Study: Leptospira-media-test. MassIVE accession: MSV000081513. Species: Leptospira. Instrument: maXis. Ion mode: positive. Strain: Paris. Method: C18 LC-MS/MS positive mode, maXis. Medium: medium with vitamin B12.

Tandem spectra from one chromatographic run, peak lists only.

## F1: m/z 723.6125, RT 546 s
No.|Mass|Relative
1|549.495|16
2|578.530|16
3|579.533|58
4|723.610|999

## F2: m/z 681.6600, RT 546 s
No.|Mass|Relative
1|100.113|78
2|364.362|169
3|365.365|69
4|381.390|902
5|382.394|415
6|383.393|50
7|384.330|38
8|645.640|999
9|646.640|509
10|647.643|123
11|663.647|84
12|664.653|34
13|678.457|29
14|681.664|39

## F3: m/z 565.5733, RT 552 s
No.|Mass|Relative
1|281.299|162
2|282.283|999
3|283.286|121
4|299.311|268
5|300.317|54
6|309.331|178
7|310.318|910
8|311.318|138
9|312.322|55
10|327.344|290
11|328.344|76
12|565.579|166

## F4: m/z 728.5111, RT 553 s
No.|Mass|Relative
1|725.506|65
2|728.505|999

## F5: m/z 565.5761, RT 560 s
No.|Mass|Relative
1|281.300|180
2|282.283|917
3|283.286|195
4|299.310|298
5|300.312|95
6|309.332|144
7|310.313|999
8|311.274|25
9|311.318|223
10|327.342|285
11|328.345|53
12|565.574|77

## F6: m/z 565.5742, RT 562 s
No.|Mass|Relative
1|281.300|226
2|282.202|23
3|282.283|999
4|283.285|241
5|299.309|275
6|300.314|32
7|309.331|154
8|310.315|813
9|311.319|257
10|312.325|30
11|327.343|300
12|328.344|102
13|565.571|119

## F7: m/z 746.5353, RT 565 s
No.|Mass|Relative
1|117.094|86
2|135.119|47
3|149.132|57
4|157.104|37
5|175.130|39
6|247.239|37
7|265.254|120
8|308.300|52
9|339.287|66
10|340.301|48
11|389.259|72
12|447.301|84
13|505.336|58
14|563.392|49
15|602.533|66
16|603.462|50
17|603.542|999
18|604.546|430
19|605.556|270
20|606.561|67
21|621.430|41
22|679.473|54

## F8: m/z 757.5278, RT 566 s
No.|Mass|Relative
1|117.092|38
2|184.077|65
3|447.308|67
4|621.432|42
5|755.469|103
6|757.526|999

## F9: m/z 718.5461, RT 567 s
No.|Mass|Relative
1|95.087|31
2|121.104|44
3|123.116|30
4|137.132|37
5|239.236|47
6|282.287|38
7|308.296|39
8|313.275|41
9|339.293|46
10|575.460|46
11|575.510|316
12|576.515|165
13|577.527|999
14|578.529|456
15|579.540|156

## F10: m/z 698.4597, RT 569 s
No.|Mass|Relative
1|384.331|156
2|401.361|105
3|665.616|94
4|675.968|55
5|698.457|999

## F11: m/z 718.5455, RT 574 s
No.|Mass|Relative
1|95.087|42
2|121.103|41
3|239.235|47
4|265.253|44
5|282.283|66
6|283.273|40
7|308.302|49
8|311.304|39
9|313.279|108
10|339.296|48
11|575.508|360
12|576.524|102
13|577.526|999
14|578.529|377
15|579.532|153
16|580.549|49

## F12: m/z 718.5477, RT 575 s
No.|Mass|Relative
1|109.103|50
2|135.118|57
3|239.241|86
4|265.255|78
5|280.267|41
6|282.283|90
7|308.302|59
8|311.304|52
9|313.273|57
10|339.297|50
11|575.512|374
12|576.516|125
13|577.523|999
14|578.534|378
15|579.536|101

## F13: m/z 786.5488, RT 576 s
No.|Mass|Relative
1|175.137|51
2|184.076|56
3|563.381|66
4|737.539|39
5|786.548|999

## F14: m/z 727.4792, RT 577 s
No.|Mass|Relative
1|164.019|35
2|589.539|32
3|591.542|39
4|704.480|42
5|704.978|53
6|725.838|34
7|727.479|999

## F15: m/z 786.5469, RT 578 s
No.|Mass|Relative
1|184.078|47
2|563.385|52
3|786.547|999

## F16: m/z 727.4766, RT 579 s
No.|Mass|Relative
1|299.066|40
2|589.524|50
3|591.542|41
4|704.487|49
5|704.977|44
6|727.481|999

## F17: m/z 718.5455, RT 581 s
No.|Mass|Relative
1|123.118|68
2|265.261|100
3|282.282|88
4|308.300|47
5|313.279|70
6|339.280|52
7|417.248|48
8|575.511|359
9|576.515|171
10|577.526|999
11|578.526|401
12|579.540|179

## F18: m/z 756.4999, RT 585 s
No.|Mass|Relative
1|87.043|61
2|733.494|63
3|756.501|999

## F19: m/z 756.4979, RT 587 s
No.|Mass|Relative
1|184.074|43
2|417.247|36
3|591.360|30
4|617.528|35
5|733.501|56
6|756.498|999

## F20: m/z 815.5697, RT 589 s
No.|Mass|Relative
1|133.085|45
2|186.126|38
3|311.296|59
4|337.108|37
5|447.299|57
6|679.471|41
7|815.570|999

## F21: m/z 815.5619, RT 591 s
No.|Mass|Relative
1|337.112|45
2|563.388|60
3|679.465|44
4|815.566|999

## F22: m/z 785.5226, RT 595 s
No.|Mass|Relative
1|184.076|53
2|475.300|85
3|785.521|999

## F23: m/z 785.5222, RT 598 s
No.|Mass|Relative
1|87.044|38
2|287.185|34
3|311.299|91
4|417.244|31
5|475.289|60
6|707.465|31
7|763.025|29
8|785.520|999

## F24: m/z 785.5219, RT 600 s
No.|Mass|Relative
1|311.296|96
2|762.518|53
3|782.196|191
4|783.197|306
5|785.521|999

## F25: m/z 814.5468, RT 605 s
No.|Mass|Relative
1|87.042|33
2|99.080|36
3|200.126|36
4|283.261|35
5|311.297|178
6|312.303|49
7|475.298|35
8|533.342|34
9|707.445|38
10|765.507|42
11|791.545|34
12|812.059|56
13|814.540|999

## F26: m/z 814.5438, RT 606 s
No.|Mass|Relative
1|81.032|26
2|87.046|28
3|133.086|26
4|200.122|33
5|311.298|111
6|312.300|41
7|359.204|25
8|417.252|27
9|475.286|46
10|533.332|31
11|649.435|23
12|707.465|35
13|791.535|50
14|812.050|35
15|814.541|999

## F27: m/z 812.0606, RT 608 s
No.|Mass|Relative
1|87.046|713
2|157.124|357
3|311.297|999
4|312.294|437
5|533.340|264
6|649.421|341
7|812.059|344

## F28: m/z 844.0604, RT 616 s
No.|Mass|Relative
1|87.046|39
2|157.124|26
3|311.298|145
4|312.299|35
5|341.197|27
6|417.248|43
7|475.290|48
8|533.332|60
9|591.373|40
10|649.424|50
11|765.498|29
12|841.109|25
13|841.566|28
14|844.063|999

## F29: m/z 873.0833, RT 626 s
No.|Mass|Relative
1|87.046|34
2|133.091|50
3|200.125|38
4|227.202|51
5|229.146|31
6|255.234|71
7|283.265|66
8|309.281|72
9|311.298|156
10|417.251|58
11|418.263|25
12|475.293|58
13|533.327|31
14|591.374|38
15|592.385|32
16|649.417|50
17|707.462|34
18|765.500|33
19|791.527|33
20|823.544|28
21|870.558|38
22|873.083|999

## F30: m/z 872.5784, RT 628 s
No.|Mass|Relative
1|87.045|64
2|157.123|43
3|255.235|112
4|281.254|37
5|283.267|54
6|284.272|43
7|309.280|51
8|311.297|112
9|417.248|53
10|475.282|46
11|533.337|38
12|591.373|50
13|649.406|56
14|707.460|43
15|708.461|39
16|765.493|38
17|792.018|55
18|823.538|44
19|870.561|33
20|870.604|36
21|871.068|43
22|872.580|999

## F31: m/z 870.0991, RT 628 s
No.|Mass|Relative
1|87.044|727
2|117.091|432
3|133.089|435
4|145.085|266
5|177.113|310
6|255.233|737
7|256.237|349
8|283.268|426
9|309.278|800
10|311.295|999
11|312.298|336
12|417.248|397
13|475.291|577
14|533.330|397
15|591.369|490
16|649.418|608
17|650.421|388
18|707.462|352
19|765.504|320
20|823.545|506
21|853.508|279
22|870.096|266

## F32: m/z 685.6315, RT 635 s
No.|Mass|Relative
1|105.071|184
2|131.088|45
3|355.303|87
4|384.329|629
5|385.331|129
6|386.279|32
7|386.344|999
8|387.348|303
9|388.352|29
10|401.355|245
11|402.358|72
12|403.369|241
13|404.369|48
14|457.195|26
15|513.260|74
16|569.320|55
17|570.324|29
18|625.389|27
19|667.615|258
20|668.617|99
21|669.628|42
22|683.422|25

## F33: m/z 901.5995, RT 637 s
No.|Mass|Relative
1|87.044|75
2|133.088|57
3|200.121|59
4|229.148|31
5|269.247|39
6|311.297|99
7|312.301|47
8|417.251|40
9|475.291|62
10|533.332|67
11|534.337|31
12|591.375|79
13|649.418|56
14|708.471|32
15|765.500|89
16|766.505|33
17|823.545|35
18|881.590|50
19|899.125|61
20|899.621|63
21|900.054|30
22|901.601|999

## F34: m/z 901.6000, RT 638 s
No.|Mass|Relative
1|87.045|53
2|133.085|40
3|175.134|39
4|177.115|29
5|200.126|31
6|203.129|31
7|261.174|28
8|269.249|54
9|283.267|77
10|309.281|53
11|311.301|93
12|312.303|28
13|417.248|40
14|475.290|56
15|533.333|32
16|591.373|45
17|649.416|55
18|707.456|62
19|765.504|74
20|823.539|39
21|899.601|35
22|901.604|999

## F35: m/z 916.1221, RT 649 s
No.|Mass|Relative
1|87.045|38
2|89.058|33
3|115.076|21
4|117.092|28
5|133.085|56
6|137.059|18
7|157.120|21
8|175.134|27
9|177.115|52
10|239.241|25
11|255.235|48
12|283.266|999
13|284.267|234
14|285.272|32
15|309.282|26
16|311.299|75
17|331.179|22
18|415.349|22
19|419.227|19
20|533.339|33
21|913.091|24
22|913.645|20

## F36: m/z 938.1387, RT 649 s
No.|Mass|Relative
1|89.060|41
2|117.091|19
3|133.087|104
4|155.070|20
5|177.112|37
6|221.142|13
7|239.243|19
8|255.233|41
9|256.240|14
10|283.266|999
11|284.269|217
12|285.275|23
13|287.152|16
14|309.278|14
15|311.297|44
16|312.296|20
17|327.299|13
18|331.176|13
19|419.229|13
20|463.260|16
21|935.133|12
22|935.633|29

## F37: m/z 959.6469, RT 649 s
No.|Mass|Relative
1|87.045|16
2|89.060|21
3|133.086|66
4|177.114|59
5|199.099|16
6|239.239|18
7|255.234|32
8|283.187|17
9|283.266|999
10|284.268|205
11|285.271|28
12|309.279|38
13|311.295|62
14|312.297|30
15|327.291|27
16|375.199|14
17|872.079|17
18|893.567|16
19|921.548|14
20|957.162|17
21|957.607|17
22|957.668|26

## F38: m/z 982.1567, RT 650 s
No.|Mass|Relative
1|89.062|25
2|113.060|20
3|133.088|71
4|177.114|57
5|255.232|70
6|281.246|27
7|283.265|999
8|284.268|213
9|285.275|22
10|309.279|63
11|310.290|37
12|311.295|61
13|312.300|19
14|327.299|19
15|331.175|24
16|894.072|17
17|978.602|21
18|979.156|22
19|979.666|21
20|980.170|23
21|980.618|22
22|982.142|316

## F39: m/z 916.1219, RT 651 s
No.|Mass|Relative
1|87.045|16
2|89.060|27
3|131.074|15
4|133.087|73
5|137.060|14
6|155.070|15
7|175.134|14
8|177.113|28
9|239.154|15
10|239.240|21
11|255.232|51
12|283.265|999
13|284.268|200
14|285.272|24
15|309.281|15
16|311.296|63
17|312.302|12
18|327.290|12
19|375.202|11
20|415.339|14
21|419.223|19
22|507.279|13

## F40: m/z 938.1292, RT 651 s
No.|Mass|Relative
1|87.046|12
2|89.060|20
3|133.087|95
4|155.070|15
5|177.114|48
6|221.141|12
7|239.236|19
8|243.122|12
9|255.234|62
10|283.265|999
11|284.268|224
12|285.272|20
13|309.279|25
14|311.297|68
15|312.297|19
16|331.184|20
17|375.208|23
18|525.296|16
19|850.067|11
20|935.105|16
21|935.626|11
22|936.129|12

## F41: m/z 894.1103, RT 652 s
No.|Mass|Relative
1|89.060|27
2|133.087|70
3|137.063|18
4|177.113|25
5|239.151|12
6|239.238|11
7|255.234|44
8|256.237|15
9|281.251|11
10|283.181|27
11|283.265|999
12|284.270|166
13|285.277|27
14|309.273|14
15|311.298|49
16|327.203|17
17|327.289|11
18|331.170|13
19|349.190|13
20|375.206|17
21|419.223|11
22|891.623|12

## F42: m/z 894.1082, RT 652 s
No.|Mass|Relative
1|89.059|22
2|117.091|14
3|133.087|97
4|175.096|19
5|177.112|44
6|199.099|12
7|255.235|70
8|256.237|12
9|283.265|999
10|284.269|246
11|285.273|26
12|287.149|19
13|309.282|13
14|311.296|85
15|312.300|20
16|375.204|13
17|419.229|12
18|481.269|21
19|543.392|13
20|569.313|11
21|891.601|11
22|892.522|14

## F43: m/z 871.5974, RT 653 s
No.|Mass|Relative
1|89.061|36
2|131.072|18
3|133.087|67
4|177.113|41
5|239.240|18
6|255.235|35
7|283.265|999
8|284.268|198
9|285.269|33
10|287.151|15
11|309.284|14
12|311.298|77
13|312.296|16
14|331.181|17
15|371.228|12
16|375.203|12
17|419.229|13
18|525.298|11
19|869.095|12

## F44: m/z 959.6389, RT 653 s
No.|Mass|Relative
1|133.088|95
2|177.112|49
3|243.117|15
4|255.237|45
5|283.265|999
6|284.270|201
7|285.271|26
8|287.152|19
9|305.161|18
10|309.280|97
11|310.286|20
12|311.297|86
13|312.298|19
14|327.292|18
15|525.291|16
16|871.575|16
17|872.072|18
18|872.573|25
19|949.141|19
20|957.058|19
21|957.148|29
22|957.649|27

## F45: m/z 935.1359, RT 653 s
No.|Mass|Relative
1|89.058|25
2|133.086|76
3|177.113|56
4|221.138|15
5|239.240|21
6|255.233|47
7|256.240|17
8|283.265|999
9|284.269|180
10|285.278|28
11|287.141|19
12|309.280|20
13|311.296|67
14|312.300|15
15|331.181|19
16|375.207|20
17|525.301|19
18|849.570|15
19|850.050|19
20|850.564|15
21|931.618|19
22|935.136|16

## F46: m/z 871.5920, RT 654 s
No.|Mass|Relative
1|89.060|46
2|133.087|89
3|137.060|11
4|155.069|12
5|177.112|31
6|239.241|18
7|255.232|50
8|281.247|12
9|283.265|999
10|284.269|192
11|285.271|37
12|287.149|19
13|309.276|10
14|311.297|70
15|312.302|12
16|327.287|12
17|331.175|11
18|375.204|15
19|525.295|11

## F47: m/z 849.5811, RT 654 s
No.|Mass|Relative
1|89.060|42
2|117.095|12
3|133.087|85
4|155.074|13
5|177.115|30
6|199.098|21
7|221.140|16
8|239.239|33
9|243.131|11
10|255.233|74
11|256.236|17
12|283.265|999
13|284.270|204
14|285.272|20
15|287.154|15
16|288.157|13
17|309.283|13
18|311.298|57
19|312.295|14
20|375.204|23
21|419.235|14
22|846.543|12

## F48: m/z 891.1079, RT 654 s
No.|Mass|Relative
1|89.060|40
2|131.072|14
3|133.088|101
4|177.115|34
5|239.242|12
6|243.125|11
7|255.236|67
8|256.239|19
9|283.178|15
10|283.265|999
11|284.270|220
12|285.268|15
13|287.149|19
14|311.298|60
15|312.300|18
16|331.179|14
17|355.069|11
18|375.208|12
19|419.230|11
20|463.253|14
21|525.294|15
22|891.103|16

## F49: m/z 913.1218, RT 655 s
No.|Mass|Relative
1|89.062|24
2|133.087|69
3|175.100|14
4|177.113|53
5|239.234|24
6|255.235|42
7|256.237|17
8|283.202|14
9|283.265|999
10|284.268|192
11|285.272|20
12|287.150|16
13|305.161|16
14|309.284|14
15|311.296|73
16|349.189|14
17|437.234|13
18|463.260|14
19|481.263|13
20|587.419|15
21|828.046|17
22|913.120|23

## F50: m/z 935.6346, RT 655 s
No.|Mass|Relative
1|87.045|17
2|89.061|25
3|108.087|16
4|117.092|15
5|133.088|94
6|137.106|17
7|177.115|34
8|255.234|91
9|283.211|17
10|283.266|999
11|284.270|189
12|285.272|15
13|309.277|45
14|311.297|73
15|331.176|16
16|419.229|17
17|481.266|19
18|525.291|29
19|613.347|20
20|849.565|35
21|850.067|35
22|850.572|17

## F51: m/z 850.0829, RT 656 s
No.|Mass|Relative
1|89.061|36
2|111.045|12
3|133.087|93
4|177.114|27
5|239.222|15
6|239.244|22
7|243.124|10
8|255.234|58
9|283.266|999
10|284.268|224
11|285.273|29
12|287.146|11
13|309.286|13
14|311.298|36
15|312.302|18
16|327.292|11
17|375.206|12
18|463.267|15

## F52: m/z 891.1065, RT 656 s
No.|Mass|Relative
1|87.045|21
2|89.060|24
3|133.087|91
4|177.114|36
5|221.140|13
6|239.237|33
7|255.234|64
8|283.265|999
9|284.268|192
10|285.274|20
11|287.148|17
12|309.280|11
13|311.299|62
14|331.182|13
15|349.184|11
16|375.209|11
17|437.243|13
18|455.332|15
19|481.259|15
20|499.365|16
21|525.295|16
22|806.041|21

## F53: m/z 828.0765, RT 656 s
No.|Mass|Relative
1|89.060|39
2|133.088|74
3|137.059|26
4|177.111|34
5|199.086|14
6|239.235|14
7|243.125|20
8|255.232|44
9|283.265|999
10|284.270|168
11|285.272|35
12|287.153|30
13|309.283|14
14|311.297|76
15|331.181|19
16|375.204|16
17|507.276|13

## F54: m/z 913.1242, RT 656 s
No.|Mass|Relative
1|87.043|14
2|89.061|26
3|133.086|85
4|177.116|42
5|239.238|36
6|255.236|76
7|261.131|12
8|281.249|13
9|283.265|999
10|284.270|216
11|285.272|15
12|309.282|46
13|311.298|71
14|312.303|14
15|331.182|13
16|419.232|17
17|525.289|23
18|569.311|13
19|827.552|21
20|828.058|22
21|911.573|16
22|913.132|17

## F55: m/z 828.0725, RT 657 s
No.|Mass|Relative
1|89.059|29
2|133.087|36
3|134.093|20
4|137.056|16
5|137.128|13
6|155.069|14
7|177.114|35
8|255.234|41
9|283.266|999
10|284.268|190
11|285.274|22
12|287.153|22
13|309.194|14
14|311.294|52
15|375.202|25
16|507.285|12

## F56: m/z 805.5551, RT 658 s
No.|Mass|Relative
1|133.088|41
2|175.099|21
3|177.111|33
4|255.232|33
5|283.202|29
6|283.265|999
7|284.221|24
8|284.269|265
9|311.296|59
10|331.179|29

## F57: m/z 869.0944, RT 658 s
No.|Mass|Relative
1|89.059|33
2|131.072|17
3|133.086|67
4|137.063|18
5|155.074|11
6|177.113|20
7|239.236|26
8|255.234|68
9|256.234|11
10|283.266|999
11|284.269|213
12|285.272|21
13|309.283|18
14|311.296|84
15|312.301|13
16|327.295|14
17|331.177|14
18|349.190|11
19|419.227|22
20|455.341|15
21|481.262|13
22|525.301|15

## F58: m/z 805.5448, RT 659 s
No.|Mass|Relative
1|89.062|28
2|133.089|72
3|177.114|35
4|199.095|19
5|239.231|31
6|255.238|73
7|283.174|19
8|283.266|999
9|284.269|252
10|287.152|32
11|309.281|29
12|311.298|62
13|312.300|37
14|331.177|24
15|375.209|31
16|805.535|331

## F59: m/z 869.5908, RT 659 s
No.|Mass|Relative
1|89.062|27
2|133.088|63
3|155.074|16
4|177.115|30
5|239.240|27
6|255.234|74
7|283.177|15
8|283.265|999
9|284.268|217
10|285.272|25
11|287.148|14
12|309.284|24
13|311.296|88
14|312.301|15
15|331.177|16
16|349.188|15
17|463.268|16
18|499.367|20
19|507.279|15
20|631.443|15
21|783.514|18
22|785.038|19

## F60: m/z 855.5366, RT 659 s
No.|Mass|Relative
1|89.059|30
2|133.089|87
3|177.114|53
4|207.020|40
5|251.049|32
6|255.238|85
7|283.265|999
8|284.268|183
9|285.270|42
10|309.280|105
11|311.290|51
12|339.093|38
13|525.288|30
14|806.025|34
15|827.540|36
16|828.049|43
17|851.564|56
18|852.544|40
19|853.577|33
20|855.538|526
